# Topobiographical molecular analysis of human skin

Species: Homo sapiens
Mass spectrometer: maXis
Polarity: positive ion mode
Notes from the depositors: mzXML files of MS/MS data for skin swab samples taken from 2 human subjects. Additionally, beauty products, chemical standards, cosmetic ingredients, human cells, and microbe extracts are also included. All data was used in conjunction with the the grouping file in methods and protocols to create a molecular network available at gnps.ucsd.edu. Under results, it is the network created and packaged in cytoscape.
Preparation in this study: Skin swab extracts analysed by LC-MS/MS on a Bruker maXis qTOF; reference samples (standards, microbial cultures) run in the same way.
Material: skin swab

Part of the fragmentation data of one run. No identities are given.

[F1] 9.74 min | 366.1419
No.  m/z  intensité
1  107.9670  18
2  151.0983  13
3  161.1318  17
4  243.0970  16
5  363.1818  11
6  366.1372  100

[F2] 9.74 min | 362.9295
No.  m/z  intensité
1  105.0314  50
2  106.0400  19
3  107.9679  18
4  132.9826  16
5  163.0756  100
6  164.0772  38
7  197.9748  20
8  226.9521  28
9  227.8900  17
10  227.9411  18
11  320.1498  16
12  344.1590  11
13  345.1584  16
14  347.2892  19
15  347.3200  21
16  360.2872  20

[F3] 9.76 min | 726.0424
No.  m/z  intensité
1  115.1128  8
2  117.0923  6
3  173.1535  34
4  231.1952  12
5  233.1743  4
6  269.7170  5
7  714.0403  6
8  714.5479  11
9  715.0499  7
10  716.5187  6
11  717.0151  7
12  722.5528  88
13  723.0557  100
14  723.5581  78
15  724.0576  27
16  726.0338  41

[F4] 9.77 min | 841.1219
No.  m/z  intensité
1  115.1093  7
2  117.0892  13
3  118.0998  6
4  145.1214  6
5  157.1291  6
6  159.1342  10
7  173.1551  14
8  175.1291  6
9  214.1564  6
10  217.0787  5
11  231.1936  16
12  511.7279  6
13  601.4630  6
14  725.6418  6
15  830.6510  6
16  831.1142  11
17  838.0034  7
18  838.6339  100
19  838.8721  7
20  838.9351  8
21  839.1368  98
22  841.1118  61

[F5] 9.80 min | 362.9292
No.  m/z  intensité
1  105.0349  44
2  106.0370  19
3  107.9713  20
4  129.9883  26
5  137.0972  25
6  138.0603  21
7  158.9637  33
8  163.0741  100
9  164.0739  40
10  226.9475  21
11  243.0957  25
12  347.3163  15

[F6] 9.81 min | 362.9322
No.  m/z  intensité
1  105.0312  35
2  106.0407  28
3  151.0998  26
4  158.9636  38
5  163.0754  100
6  164.0768  45
7  226.9541  33
8  243.0971  16
9  274.2036  22
10  291.1896  24
11  320.2885  23
12  361.2087  31

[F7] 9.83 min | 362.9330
No.  m/z  intensité
1  105.0325  100
2  149.0271  32
3  163.0785  73
4  164.0737  27
5  226.9543  51
6  248.8967  33
